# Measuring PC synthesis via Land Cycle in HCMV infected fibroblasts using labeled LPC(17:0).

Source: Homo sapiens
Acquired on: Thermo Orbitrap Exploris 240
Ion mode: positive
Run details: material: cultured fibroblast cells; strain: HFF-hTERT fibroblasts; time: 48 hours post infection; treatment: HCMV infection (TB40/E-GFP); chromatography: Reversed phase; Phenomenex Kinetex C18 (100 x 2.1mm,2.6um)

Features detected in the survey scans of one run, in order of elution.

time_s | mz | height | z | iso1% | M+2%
404 | 750.5632 | 1.4e5 | - | - | -
404 | 925.5166 | 1.2e5 | - | - | -
404 | 760.5843 | 8.1e4 | - | - | -
404 | 720.5534 | 7.4e4 | - | - | -
404 | 420.2188 | 5.3e4 | - | - | -
405 | 601.5229 | 4.0e5 | - | - | -
405 | 737.5559 | 2.9e5 | 1 | 59 | -
405 | 799.5450 | 1.9e5 | - | - | -
405 | 513.4145 | 1.8e5 | - | - | -
405 | 774.5279 | 1.5e5 | - | - | -
405 | 697.5535 | 1.4e5 | - | - | -
405 | 794.5895 | 1.3e5 | - | - | -
405 | 799.5301 | 1.0e5 | - | - | -
405 | 661.5275 | 9.3e4 | - | - | -
406 | 551.3706 | 5.2e5 | 1 | 34 | -
406 | 1052.7081 | 5.1e5 | 1 | 68 | -
406 | 1074.6906 | 3.5e5 | 1 | 59 | -
406 | 721.5847 | 2.2e5 | 1 | 35 | -
406 | 573.4915 | 2.0e5 | - | - | -
406 | 749.5149 | 1.5e5 | - | - | -
406 | 465.3699 | 1.0e5 | - | - | -
406 | 784.5844 | 9.6e4 | - | - | -
406 | 279.0932 | 7.6e4 | - | - | -
406 | 812.5790 | 6.1e4 | - | - | -
406 | 754.5368 | 5.2e5 | 1 | 55 | -
406 | 919.5265 | 4.9e5 | 1 | 52 | -
406 | 682.5609 | 4.3e5 | 1 | 48 | -
406 | 557.4521 | 1.7e5 | - | - | -
406 | 1283.7964 | 1.6e5 | 1 | 73 | -
406 | 976.6835 | 1.5e5 | - | - | -
406 | 596.5656 | 1.3e5 | - | - | -
406 | 647.4215 | 1.3e5 | - | - | -
406 | 987.5142 | 1.1e5 | - | - | -
406 | 714.5040 | 1.1e5 | - | - | -
406 | 286.3015 | 7.7e4 | - | - | -
406 | 923.5418 | 7.6e4 | - | - | -
407 | 895.5266 | 5.0e5 | 1 | 44 | -
407 | 1261.8144 | 3.6e5 | 1 | 62 | -
407 | 807.4943 | 1.3e5 | - | - | -
407 | 952.6834 | 1.1e5 | - | - | -
407 | 602.5257 | 1.0e5 | - | - | -
407 | 904.6622 | 8.7e4 | - | - | -
407 | 341.3050 | 8.4e4 | - | - | -
407 | 1047.8033 | 6.6e4 | - | - | -
408 | 612.5193 | 2.4e5 | - | - | -
408 | 935.5598 | 2.2e5 | 1 | 53 | -
408 | 653.5497 | 2.1e5 | - | - | -
408 | 537.4032 | 1.7e5 | - | - | -
408 | 963.5143 | 1.4e5 | - | - | -
408 | 504.4045 | 1.3e5 | - | - | -
408 | 902.5771 | 1.1e5 | - | - | -
408 | 514.4184 | 9.4e4 | - | - | -
408 | 453.2247 | 9.1e4 | - | - | -
408 | 722.5683 | 8.9e4 | - | - | -
409 | 729.5702 | 4.8e5 | 1 | 47 | -
409 | 741.5296 | 4.1e5 | - | - | -
409 | 787.5259 | 3.5e5 | 1 | 38 | -
409 | 804.5523 | 3.2e5 | 1 | 50 | -
409 | 726.0580 | 3.1e5 | - | - | -
409 | 341.2685 | 3.1e5 | 1 | 29 | -
409 | 776.5791 | 3.0e5 | 1 | 43 | -
409 | 930.6045 | 2.9e5 | 1 | 82 | -
409 | 855.5129 | 1.8e5 | - | - | -
409 | 447.3468 | 1.8e5 | - | - | -
409 | 764.5333 | 1.5e5 | - | - | -
409 | 772.6437 | 1.1e5 | - | - | -
409 | 536.1652 | 1.1e5 | - | - | -
409 | 484.3842 | 1.0e5 | - | - | -
409 | 790.5945 | 9.7e4 | - | - | -
409 | 676.5268 | 8.5e4 | - | - | -
409 | 743.5863 | 7.8e4 | - | - | -
409 | 498.3999 | 6.5e4 | - | - | -
410 | 785.5118 | 2.8e5 | 1 | 34 | -
410 | 861.5302 | 1.9e5 | 1 | 70 | -
410 | 919.6085 | 1.6e5 | - | - | -
410 | 756.5410 | 1.1e5 | - | - | -
410 | 771.5489 | 1.0e5 | - | - | -
410 | 825.5438 | 1.0e5 | - | - | -
410 | 750.5049 | 9.7e4 | - | - | -
410 | 664.5147 | 9.2e4 | - | - | -
410 | 802.4903 | 8.9e4 | - | - | -
410 | 810.5336 | 3.8e5 | 1 | 31 | -
410 | 923.5600 | 2.1e5 | 1 | 51 | -
410 | 901.5711 | 1.2e5 | - | - | -
410 | 851.5012 | 1.1e5 | - | - | -
410 | 923.5004 | 1.1e5 | - | - | -
411 | 806.4905 | 2.3e5 | - | - | -
411 | 664.5269 | 2.2e5 | - | - | -
412 | 492.4774 | 5.5e5 | 1 | 38 | -
412 | 792.5526 | 4.7e5 | - | - | -
412 | 784.5078 | 3.9e5 | - | - | -
412 | 783.5145 | 3.2e5 | - | - | -
412 | 651.5667 | 2.1e5 | 1 | 50 | -
412 | 532.4700 | 1.9e5 | - | - | -
412 | 641.5496 | 1.4e5 | - | - | -
412 | 724.4880 | 1.2e5 | - | - | -
412 | 464.2641 | 1.0e5 | - | - | -
413 | 510.4878 | 2.0e5 | - | - | -
413 | 1249.8148 | 1.9e5 | 1 | 65 | -
413 | 423.3807 | 1.9e5 | - | - | -
413 | 422.2173 | 1.2e5 | - | - | -
413 | 817.5433 | 1.2e5 | - | - | -
413 | 880.5058 | 1.1e5 | - | - | -
413 | 674.5040 | 9.1e4 | - | - | -
414 | 735.5694 | 3.7e5 | - | - | -
414 | 999.2873 | 3.3e5 | 1 | 63 | -
414 | 998.2867 | 3.2e5 | - | - | -
414 | 579.5344 | 3.1e5 | - | - | -
414 | 858.5235 | 2.6e5 | - | - | -
414 | 878.6548 | 2.5e5 | 1 | 46 | -
414 | 861.5449 | 1.6e5 | - | - | -
414 | 807.5111 | 1.4e5 | - | - | -
414 | 748.5840 | 1.2e5 | - | - | -
414 | 471.2141 | 1.2e5 | - | - | -
414 | 531.4621 | 1.1e5 | - | - | -
414 | 616.4625 | 1.0e5 | - | - | -
414 | 810.6001 | 1.0e5 | - | - | -
414 | 366.3729 | 9.1e4 | - | - | -
414 | 866.4900 | 6.5e4 | - | - | -
414 | 748.5715 | 5.5e4 | - | - | -
414 | 610.4096 | 5.3e4 | - | - | -
415 | 899.5604 | 5.9e5 | 1 | 77 | -
415 | 764.6389 | 5.6e5 | - | - | -
415 | 785.5293 | 3.8e5 | 1 | 44 | -
415 | 780.5739 | 3.5e5 | - | - | -
415 | 1054.7236 | 3.1e5 | 1 | 77 | -
415 | 569.4771 | 2.2e5 | - | - | -
415 | 892.6615 | 1.4e5 | 1 | 59 | -
415 | 766.6455 | 1.1e5 | - | - | -
415 | 779.6313 | 8.6e4 | - | - | -
415 | 723.5687 | 5.6e5 | 1 | 58 | -
415 | 668.5820 | 4.6e5 | 1 | 48 | -
415 | 877.5788 | 4.1e5 | 1 | 45 | -
415 | 613.5144 | 3.1e5 | - | - | -
415 | 810.5237 | 2.9e5 | 1 | 56 | -
415 | 1076.7061 | 2.6e5 | 1 | 54 | -
415 | 1159.9291 | 2.0e5 | - | - | -
415 | 812.5876 | 1.9e5 | - | - | -
415 | 763.5467 | 1.7e5 | - | - | -
415 | 721.5463 | 1.6e5 | - | - | -
415 | 752.5747 | 1.4e5 | - | - | -
415 | 659.4467 | 1.1e5 | - | - | -
415 | 469.2194 | 1.0e5 | - | - | -
415 | 833.5089 | 9.3e4 | - | - | -
415 | 847.5261 | 8.5e4 | - | - | -
415 | 464.3734 | 6.6e4 | - | - | -
416 | 711.5686 | 3.2e5 | - | - | -
416 | 782.5584 | 2.9e5 | - | - | -
416 | 453.3938 | 2.2e5 | 1 | 36 | -
416 | 921.5421 | 1.8e5 | 1 | 79 | -
416 | 734.5691 | 1.7e5 | - | - | -
416 | 764.5773 | 1.3e5 | - | - | -
417 | 918.6048 | 2.5e5 | - | - | -
417 | 530.4204 | 2.5e5 | 1 | 40 | -
417 | 890.6545 | 1.9e5 | - | - | -
417 | 668.6183 | 1.8e5 | - | - | -
417 | 859.5276 | 1.5e5 | - | - | -
417 | 714.5056 | 1.1e5 | - | - | -
417 | 734.4701 | 9.3e4 | - | - | -
417 | 808.5075 | 8.7e4 | - | - | -
418 | 385.3464 | 3.4e5 | - | - | -
418 | 449.3964 | 2.6e5 | - | - | -
418 | 712.4877 | 2.0e5 | 1 | 46 | -
418 | 400.1811 | 1.6e5 | - | - | -
418 | 802.5342 | 1.6e5 | 1 | 48 | -
418 | 965.6156 | 1.6e5 | - | - | -
418 | 427.4143 | 1.5e5 | - | - | -
418 | 796.5079 | 1.2e5 | - | - | -
418 | 1226.8085 | 1.2e5 | - | - | -
418 | 960.6603 | 1.2e5 | - | - | -
419 | 693.6130 | 3.0e5 | - | - | -
419 | 1066.7239 | 1.3e5 | 1 | 66 | -
419 | 832.5065 | 1.2e5 | - | - | -
419 | 427.1727 | 9.0e4 | - | - | -
419 | 453.2247 | 8.4e4 | - | - | -
419 | 736.5844 | 3.6e5 | - | - | -
419 | 751.5714 | 1.9e5 | - | - | -
419 | 712.5720 | 1.9e5 | - | - | -
419 | 528.4105 | 1.2e5 | - | - | -
419 | 550.3525 | 1.2e5 | - | - | -
419 | 937.5572 | 1.1e5 | - | - | -
419 | 669.6218 | 1.1e5 | - | - | -
419 | 834.5842 | 6.9e4 | - | - | -
420 | 766.5336 | 5.6e5 | - | - | -
420 | 677.5819 | 5.2e5 | 1 | 37 | -
420 | 820.5065 | 3.6e5 | - | - | -
420 | 909.5423 | 2.8e5 | 1 | 64 | -
420 | 776.5211 | 2.7e5 | 1 | 45 | -
420 | 990.6987 | 2.2e5 | 1 | 72 | -
420 | 795.5580 | 1.7e5 | - | - | -
420 | 927.5317 | 1.1e5 | - | - | -
420 | 800.5296 | 9.3e4 | - | - | -
420 | 660.4886 | 6.9e4 | - | - | -
421 | 1488.8917 | 4.3e5 | 1 | 69 | -
421 | 1194.8168 | 3.7e5 | 1 | 83 | 46
421 | 558.4854 | 2.8e5 | - | - | -
421 | 1001.5298 | 1.6e5 | - | - | -
422 | 865.5781 | 6.3e5 | 1 | 64 | -
422 | 1466.9091 | 5.9e5 | 1 | 79 | 44
422 | 1483.9353 | 3.4e5 | 1 | 80 | -
422 | 534.5242 | 2.3e5 | - | - | -
422 | 694.6167 | 1.7e5 | - | - | -
422 | 341.3049 | 1.2e5 | - | - | -
422 | 687.1997 | 1.2e5 | - | - | -
422 | 766.5949 | 9.8e4 | - | - | -
422 | 911.6352 | 9.2e4 | - | - | -
423 | 690.5064 | 5.7e5 | 1 | 56 | -
423 | 803.5557 | 3.5e5 | - | - | -
423 | 824.5432 | 3.1e5 | 1 | 54 | -
423 | 767.5578 | 2.4e5 | - | - | -
423 | 743.5857 | 2.0e5 | - | - | -
423 | 821.5099 | 1.9e5 | - | - | -
423 | 511.3733 | 1.8e5 | - | - | -
423 | 579.5345 | 1.6e5 | - | - | -
423 | 409.3829 | 1.6e5 | - | - | -
423 | 663.5034 | 1.4e5 | - | - | -
423 | 861.5434 | 1.3e5 | - | - | -
423 | 774.5998 | 1.3e5 | - | - | -
423 | 462.2658 | 1.0e5 | - | - | -
424 | 865.7001 | 6.2e5 | 1 | 53 | -
424 | 822.5241 | 6.0e5 | 1 | 62 | -
424 | 800.5428 | 5.8e5 | 1 | 56 | -
424 | 496.3613 | 5.2e5 | - | - | -
424 | 655.5653 | 4.8e5 | - | - | -
424 | 826.5579 | 3.6e5 | - | - | -
424 | 370.3548 | 3.4e5 | - | - | -
424 | 1259.7957 | 3.3e5 | 1 | 80 | 39
424 | 827.5606 | 3.2e5 | - | - | -
424 | 805.5733 | 3.0e5 | - | - | -
424 | 762.5871 | 2.8e5 | - | - | -
424 | 915.5940 | 2.8e5 | 1 | 52 | -
424 | 760.5844 | 2.7e5 | - | - | -
424 | 485.2725 | 2.6e5 | - | - | -
424 | 719.6285 | 2.3e5 | - | - | -
424 | 830.5683 | 2.0e5 | 1 | 64 | -
424 | 596.5655 | 1.8e5 | - | - | -
424 | 517.4464 | 1.7e5 | - | - | -
424 | 724.5266 | 1.6e5 | - | - | -
424 | 575.5030 | 1.4e5 | - | - | -
424 | 489.4152 | 1.3e5 | - | - | -
424 | 402.2082 | 1.3e5 | - | - | -
424 | 823.6001 | 1.3e5 | - | - | -
424 | 937.5756 | 1.3e5 | - | - | -
424 | 746.5112 | 1.2e5 | - | - | -
424 | 531.4621 | 1.1e5 | - | - | -
424 | 709.5471 | 1.1e5 | - | - | -
424 | 786.5998 | 1.1e5 | - | - | -
424 | 738.5423 | 1.0e5 | - | - | -
424 | 688.5275 | 9.5e4 | - | - | -
424 | 816.5059 | 2.5e5 | 1 | 67 | -
424 | 398.3627 | 2.5e5 | - | - | -
424 | 377.2151 | 2.2e5 | - | - | -
424 | 792.6101 | 2.1e5 | 1 | 67 | -
424 | 492.4261 | 2.0e5 | - | - | -
424 | 699.2546 | 1.9e5 | - | - | -
424 | 824.5785 | 1.7e5 | - | - | -
424 | 419.2621 | 1.7e5 | - | - | -
424 | 678.5065 | 1.7e5 | - | - | -
424 | 512.5035 | 1.5e5 | - | - | -
424 | 440.3580 | 1.2e5 | - | - | -
424 | 544.4569 | 1.2e5 | - | - | -
424 | 467.2621 | 1.1e5 | - | - | -
425 | 811.5992 | 4.3e5 | - | - | -
425 | 702.5061 | 3.3e5 | 1 | 50 | -
425 | 662.4999 | 3.1e5 | - | - | -
425 | 762.5983 | 2.3e5 | - | - | -
425 | 404.2067 | 2.3e5 | - | - | -
425 | 654.4002 | 1.9e5 | - | - | -
425 | 750.5423 | 1.8e5 | - | - | -
425 | 678.5427 | 1.6e5 | - | - | -
425 | 660.6133 | 1.4e5 | - | - | -
425 | 761.2180 | 1.3e5 | - | - | -
425 | 464.2640 | 1.1e5 | - | - | -
425 | 497.3813 | 9.2e4 | - | - | -
425 | 819.5882 | 8.8e4 | - | - | -
426 | 774.5033 | 5.0e5 | 1 | 57 | -
426 | 786.5032 | 5.0e5 | 1 | 54 | -
426 | 807.5582 | 3.5e5 | - | - | -
426 | 576.4959 | 2.9e5 | - | - | -
426 | 554.5139 | 2.2e5 | - | - | -
426 | 972.7331 | 2.1e5 | - | - | -
426 | 739.5069 | 1.9e5 | - | - | -
426 | 808.4856 | 1.1e5 | - | - | -
426 | 761.4890 | 1.1e5 | - | - | -
426 | 479.3923 | 9.6e4 | - | - | -
427 | 766.4747 | 2.4e5 | - | - | -
427 | 568.3629 | 1.8e5 | - | - | -
427 | 833.2400 | 1.6e5 | - | - | -
427 | 784.4854 | 1.4e5 | - | - | -
428 | 762.5034 | 4.0e5 | 1 | 57 | -
428 | 524.5034 | 3.4e5 | - | - | -
428 | 794.5886 | 2.9e5 | - | - | -
428 | 644.5689 | 2.6e5 | - | - | -
428 | 812.6027 | 2.0e5 | - | - | -
428 | 624.2357 | 2.0e5 | - | - | -
428 | 774.6597 | 1.8e5 | - | - | -
428 | 562.4098 | 1.5e5 | - | - | -
428 | 429.3104 | 1.4e5 | - | - | -
428 | 947.5580 | 1.3e5 | - | - | -
428 | 508.4489 | 1.1e5 | - | - | -
428 | 616.5416 | 9.1e4 | - | - | -
428 | 631.5656 | 6.0e5 | 1 | 36 | -
428 | 925.5757 | 5.9e5 | 1 | 48 | -
428 | 913.5760 | 3.8e5 | - | - | -
428 | 738.5031 | 3.6e5 | - | - | -
428 | 799.5450 | 3.3e5 | - | - | -
428 | 814.6031 | 3.2e5 | 1 | 60 | -
428 | 903.5941 | 3.0e5 | 1 | 55 | -
428 | 546.4855 | 2.1e5 | - | - | -
428 | 935.5573 | 2.0e5 | - | - | -
428 | 892.5937 | 1.6e5 | - | - | -
428 | 780.6098 | 1.1e5 | - | - | -
429 | 914.5793 | 3.7e5 | - | - | -
429 | 812.4932 | 1.5e5 | - | - | -
429 | 1068.7405 | 1.2e5 | - | - | -
429 | 425.1741 | 9.2e4 | - | - | -
429 | 699.6318 | 8.5e4 | - | - | -
430 | 828.5499 | 3.0e5 | 1 | 44 | -
430 | 394.3468 | 2.7e5 | - | - | -
430 | 756.5411 | 1.9e5 | - | - | -
430 | 819.5577 | 1.7e5 | - | - | -
430 | 761.6106 | 1.3e5 | - | - | -
430 | 825.5398 | 1.1e5 | - | - | -
430 | 630.4779 | 8.8e4 | - | - | -
431 | 858.6201 | 2.4e5 | 1 | 46 | -
431 | 817.5541 | 2.3e5 | - | - | -
431 | 1335.8508 | 2.2e5 | 1 | 87 | -
431 | 1357.8326 | 2.0e5 | 1 | 90 | -
431 | 834.5012 | 1.7e5 | - | - | -
431 | 916.5230 | 1.4e5 | - | - | -
431 | 419.2427 | 1.4e5 | - | - | -
431 | 625.2356 | 9.6e4 | - | - | -
432 | 748.4854 | 2.8e5 | 1 | 61 | -
432 | 395.2257 | 2.3e5 | - | - | -
432 | 880.6018 | 1.6e5 | - | - | -
432 | 395.3500 | 1.4e5 | - | - | -
432 | 705.5619 | 1.1e5 | - | - | -
432 | 860.5398 | 9.5e4 | - | - | -
432 | 967.6312 | 5.5e5 | 1 | 68 | -
432 | 962.6761 | 5.3e5 | 1 | 53 | -
432 | 381.1673 | 3.0e5 | - | - | -
432 | 865.5277 | 2.9e5 | - | - | -
432 | 849.5407 | 2.7e5 | - | - | -
432 | 563.5030 | 2.2e5 | - | - | -
432 | 839.5120 | 2.0e5 | - | - | -
432 | 859.5257 | 1.4e5 | - | - | -
432 | 490.2281 | 1.2e5 | - | - | -
432 | 672.6041 | 1.0e5 | - | - | -
433 | 816.5500 | 3.8e5 | - | - | -
433 | 540.5349 | 3.4e5 | 1 | 37 | -
433 | 810.5008 | 3.2e5 | - | - | -
433 | 709.5531 | 2.8e5 | 1 | 53 | -
433 | 619.5655 | 2.6e5 | - | - | -
434 | 792.5651 | 5.6e5 | 1 | 22 | -
434 | 415.0367 | 4.3e5 | - | - | -
434 | 281.0510 | 3.3e5 | - | - | -
434 | 842.6255 | 3.2e5 | 1 | 45 | -
434 | 743.6059 | 2.7e5 | - | - | -
434 | 809.5758 | 2.0e5 | 1 | 52 | -
435 | 743.5398 | 4.9e5 | - | - | -
435 | 848.5375 | 4.3e5 | - | - | -
435 | 802.5585 | 1.8e5 | - | - | -
436 | 1251.8295 | 4.6e5 | 1 | 60 | -
436 | 674.5114 | 4.4e5 | 1 | 33 | -
436 | 728.6031 | 4.4e5 | 1 | 57 | -
436 | 714.5424 | 3.6e5 | - | - | -
436 | 1273.8112 | 2.9e5 | - | - | -
436 | 498.3919 | 2.3e5 | - | - | -
436 | 710.5925 | 1.9e5 | - | - | -
436 | 838.5087 | 1.7e5 | - | - | -
436 | 856.5045 | 1.6e5 | - | - | -
436 | 828.5038 | 1.2e5 | - | - | -
436 | 837.6149 | 5.0e5 | 1 | 51 | -
436 | 550.5192 | 4.2e5 | - | - | -
436 | 1073.3077 | 3.0e5 | 1 | 65 | -
436 | 442.2282 | 2.1e5 | - | - | -
437 | 690.5426 | 6.3e5 | 1 | 57 | -
437 | 1106.7555 | 3.8e5 | 1 | 54 | -
437 | 760.2182 | 2.6e5 | 1 | 76 | -
437 | 1128.7375 | 2.2e5 | - | - | -
437 | 400.1812 | 1.9e5 | - | - | -
437 | 766.6090 | 1.7e5 | - | - | -
438 | 359.2045 | 3.0e5 | - | - | -
439 | 641.5537 | 5.7e5 | - | - | -
439 | 805.5528 | 5.1e5 | - | - | -
439 | 774.5006 | 3.5e5 | - | - | -
439 | 1277.8462 | 2.8e5 | - | - | -
439 | 423.2142 | 2.7e5 | - | - | -
439 | 520.3630 | 2.4e5 | - | - | -
439 | 795.5893 | 2.3e5 | - | - | -
439 | 827.5126 | 1.9e5 | - | - | -
440 | 692.5584 | 5.8e5 | - | - | -
440 | 1103.8663 | 5.7e5 | 1 | 80 | -
440 | 541.4460 | 4.6e5 | - | - | -
440 | 572.4881 | 4.1e5 | - | - | -
440 | 840.5735 | 3.4e5 | - | - | -
440 | 251.1641 | 1.8e5 | - | - | -
440 | 502.2926 | 1.7e5 | - | - | -
441 | 837.5419 | 5.0e5 | - | - | -
441 | 750.5801 | 3.3e5 | - | - | -
